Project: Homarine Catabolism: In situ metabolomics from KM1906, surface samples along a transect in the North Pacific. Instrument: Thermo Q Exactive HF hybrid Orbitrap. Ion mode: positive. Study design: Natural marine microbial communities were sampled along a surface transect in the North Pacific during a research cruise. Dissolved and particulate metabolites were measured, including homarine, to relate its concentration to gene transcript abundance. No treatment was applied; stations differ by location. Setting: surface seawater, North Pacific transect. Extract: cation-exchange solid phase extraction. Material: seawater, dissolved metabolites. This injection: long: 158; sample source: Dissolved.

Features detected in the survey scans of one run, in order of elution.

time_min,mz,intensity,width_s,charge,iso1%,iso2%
17.86,264.893,4.4e4,16,-,-,-
17.86,590.715,3.5e4,20,-,-,-
17.86,602.747,3.4e4,14,-,-,-
17.86,603.744,2.9e4,15,-,-,-
17.86,786.651,2.3e4,11,-,-,-
17.86,561.782,2.1e4,10,-,-,-
17.86,556.828,1.8e4,12,-,-,-
17.86,764.669,1.5e4,8,-,-,-
17.88,798.722,6.5e4,10,-,-,-
17.88,754.758,5.7e4,9,-,-,-
17.88,771.785,4.7e4,8,-,-,-
17.88,298.960,4.6e4,10,-,-,-
17.88,592.836,4.2e4,11,-,-,-
17.88,808.632,3.7e4,11,-,-,-
17.88,516.864,3.5e4,13,-,-,-
17.88,258.930,2.7e4,13,-,-,-
17.88,337.890,2.3e4,15,-,-,-
17.88,276.964,2.1e4,9,-,-,-
17.88,359.872,2.1e4,19,-,-,-
17.89,382.889,7.0e4,20,-,-,-
17.89,793.766,6.3e4,9,-,-,-
17.89,319.880,4.5e4,14,-,-,-
17.89,357.892,3.1e4,13,-,-,-
17.89,540.740,2.9e4,10,-,-,-
17.89,562.719,2.7e4,15,-,-,-
17.89,227.251,2.3e4,17,-,-,-
17.89,759.714,2.1e4,8,-,-,-
17.89,521.818,2.0e4,8,-,-,-
17.89,166.050,1.9e4,94,-,-,-
17.89,140.107,1.6e4,19,-,-,-
17.89,139.050,1.6e4,16,-,-,-
17.89,109.076,1.5e4,24,-,-,-
17.91,803.677,4.6e4,11,-,-,-
17.91,597.792,4.5e4,11,-,-,-
17.91,535.781,3.5e4,12,-,-,-
17.91,788.811,3.2e4,8,-,-,-
17.91,352.937,2.5e4,21,-,-,-
17.91,579.782,2.4e4,8,-,-,-
17.91,140.082,2.1e4,13,-,-,-
17.91,213.278,1.8e4,99,-,-,-
17.91,619.774,1.7e4,14,-,-,-
17.91,289.249,1.6e4,18,-,-,-
17.92,142.061,6.3e4,186,-,-,-
17.92,226.180,5.7e4,377,-,-,-
17.92,77.039,5.7e4,22,-,-,-
17.92,542.890,4.9e4,13,-,-,-
17.92,624.729,3.8e4,15,-,-,-
17.92,366.911,3.7e4,21,-,-,-
17.92,325.885,3.7e4,21,-,-,-
17.92,581.761,2.8e4,13,-,-,-
17.92,423.915,2.2e4,19,-,-,-
17.92,213.077,1.9e4,43,-,-,-
17.92,111.081,1.9e4,73,-,-,-
17.92,127.075,1.8e4,111,-,-,-
17.92,385.924,1.8e4,19,-,-,-
17.92,93.041,1.8e4,27,-,-,-
17.92,574.826,1.7e4,12,-,-,-
17.92,115.051,1.7e4,7,-,-,-
17.92,400.900,1.7e4,19,-,-,-
17.94,495.849,5.0e4,20,-,-,-
17.94,344.929,3.9e4,19,-,-,-
17.94,105.034,2.9e4,18,-,-,-
17.94,98.985,2.4e4,38,-,-,-
17.94,557.762,2.2e4,10,-,-,-
17.94,394.906,2.2e4,17,-,-,-
17.94,544.799,1.7e4,23,-,-,-
17.94,106.066,1.6e4,7,-,-,-
17.94,84.058,1.5e4,19,-,-,-
17.94,112.095,1.5e4,20,-,-,-
17.96,278.862,5.6e4,16,-,-,-
17.96,520.356,3.8e4,15,-,-,-
17.96,89.060,1.7e4,51,-,-,-
17.97,300.844,7.3e4,19,-,-,-
17.97,341.862,5.1e4,20,-,-,-
17.97,363.844,3.4e4,21,-,-,-
17.97,369.861,3.3e4,13,-,-,-
17.97,500.805,3.1e4,24,-,-,-
17.97,320.929,1.9e4,12,-,-,-
17.97,562.810,1.8e4,24,-,-,-
17.97,347.867,1.8e4,24,-,-,-
17.97,73.040,1.5e4,6,-,-,-
17.99,384.830,3.6e4,22,-,-,-
17.99,381.855,2.3e4,22,-,-,-
17.99,462.147,2.1e4,81,-,-,-
17.99,640.787,1.9e4,10,-,-,-
17.99,425.856,1.8e4,23,-,-,-
17.99,447.826,1.8e4,16,-,-,-
18.00,239.128,1.8e4,163,-,-,-
18.02,480.818,3.2e4,22,-,-,-
18.02,344.808,1.8e4,14,-,-,-
18.02,110.060,1.7e4,45,-,-,-
18.04,412.817,1.8e4,22,-,-,-
18.04,101.080,1.5e4,11,-,-,-
18.07,130.061,1.5e4,23,-,-,-
18.08,227.248,1.8e4,22,-,-,-
18.11,584.792,1.8e4,7,-,-,-
18.11,212.165,1.7e4,19,-,-,-
18.13,125.096,1.5e4,17,-,-,-
18.14,207.018,2.0e4,131,-,-,-
18.14,106.972,1.9e4,30,-,-,-
18.16,294.973,1.6e4,21,-,-,-
18.16,245.195,1.6e4,12,-,-,-
18.19,417.050,1.8e4,17,-,-,-
18.19,219.983,1.7e4,17,-,-,-
18.21,304.248,2.7e4,105,-,-,-
18.21,135.067,1.6e4,65,-,-,-
18.23,136.950,4.4e4,21,-,-,-
18.24,335.979,1.8e4,19,-,-,-
18.24,265.177,1.6e4,13,-,-,-
18.27,391.961,4.8e4,145,1,33,-
18.27,77.039,3.8e4,5,-,-,-
18.29,125.108,1.8e4,56,-,-,-
18.29,230.175,1.7e4,28,-,-,-
18.30,139.112,2.1e4,73,-,-,-
18.30,182.027,1.6e4,19,-,-,-
18.32,106.087,5.2e4,243,-,-,-
18.32,128.093,1.8e4,45,-,-,-
18.32,218.895,1.6e4,27,-,-,-
18.33,97.040,6.1e4,24,-,-,-
18.33,85.051,4.5e4,19,-,-,-
18.33,107.061,1.9e4,11,-,-,-
18.33,467.120,1.7e4,7,-,-,-
18.33,144.081,1.5e4,19,-,-,-
18.35,77.039,5.7e4,16,-,-,-
18.35,97.051,2.3e4,14,-,-,-
18.35,105.070,1.9e4,24,-,-,-
18.36,227.250,1.9e4,30,-,-,-
18.36,128.144,1.8e4,52,-,-,-
18.36,98.061,1.7e4,6,-,-,-
18.36,108.045,1.6e4,34,-,-,-
18.38,359.882,6.9e4,13,-,-,-
18.38,124.097,1.6e4,30,-,-,-
18.40,408.800,4.0e4,9,-,-,-
18.40,334.090,2.5e4,36,-,-,-
18.40,123.117,2.3e4,139,-,-,-
18.40,464.796,2.2e4,10,-,-,-
18.40,86.097,2.0e4,33,-,-,-
18.40,309.041,1.9e4,16,-,-,-
18.40,399.846,1.8e4,10,-,-,-
18.41,442.814,1.9e4,12,-,-,-
18.41,430.783,1.5e4,12,-,-,-
18.43,387.913,2.2e4,16,-,-,-
18.44,420.833,1.7e4,11,-,-,-
18.46,89.108,5.9e4,149,-,-,-
18.46,467.119,1.9e4,14,-,-,-
18.46,108.081,1.8e4,60,-,-,-
18.46,376.938,1.6e4,28,-,-,-
18.47,244.933,2.1e4,232,-,-,-
18.47,94.046,1.7e4,8,-,-,-
18.47,115.051,1.5e4,78,-,-,-
18.49,136.950,6.3e4,51,-,-,-
18.49,113.060,2.2e4,20,-,-,-
18.49,280.163,1.8e4,48,-,-,-
18.49,240.142,1.8e4,30,-,-,-
18.49,188.942,1.7e4,10,-,-,-
18.49,303.903,1.7e4,7,-,-,-
18.49,180.982,1.5e4,12,-,-,-
18.50,143.107,1.8e4,30,-,-,-
18.50,232.115,1.6e4,15,-,-,-
18.52,100.051,2.0e4,57,-,-,-
18.52,183.102,1.6e4,21,-,-,-
18.52,233.122,1.6e4,12,-,-,-
18.54,478.866,3.6e4,45,-,-,-
18.54,288.014,1.8e4,9,-,-,-
18.54,265.104,1.7e4,13,-,-,-
18.54,170.154,1.7e4,76,-,-,-
18.54,159.149,1.7e4,49,-,-,-
18.54,82.014,1.6e4,5,-,-,-
18.54,73.040,1.6e4,18,-,-,-
18.54,101.035,1.6e4,24,-,-,-
18.54,261.121,1.6e4,55,-,-,-
18.55,175.119,4.3e4,32,-,-,-
18.55,214.984,2.0e4,48,-,-,-
18.55,125.096,1.9e4,29,-,-,-
18.55,492.324,1.8e4,40,-,-,-
18.55,213.278,1.8e4,79,-,-,-
18.55,218.985,1.6e4,12,-,-,-
18.55,334.961,1.6e4,20,-,-,-
18.55,258.916,1.5e4,15,-,-,-
18.57,120.973,5.7e4,55,-,-,-
18.57,199.054,3.0e4,79,-,-,-
18.57,473.113,1.6e4,16,-,-,-
18.60,322.910,5.6e4,197,1,20,-
18.60,294.952,5.0e4,208,-,-,-
18.60,397.916,2.4e4,13,-,-,-
18.60,198.950,1.8e4,41,-,-,-
18.60,122.097,1.8e4,18,-,-,-
18.60,213.078,1.8e4,25,-,-,-
18.60,171.960,1.7e4,34,-,-,-
18.61,474.894,3.7e4,124,-,-,-
18.61,228.105,1.9e4,52,-,-,-
18.61,299.943,1.8e4,24,-,-,-
18.61,172.133,1.6e4,66,-,-,-
18.63,280.900,2.6e4,153,-,-,-
18.63,115.076,1.7e4,23,-,-,-
18.66,124.051,3.4e4,65,-,-,-
18.66,110.061,1.6e4,13,-,-,-
18.66,208.127,1.5e4,10,-,-,-
18.67,309.041,1.7e4,29,-,-,-
18.69,303.903,1.7e4,7,-,-,-
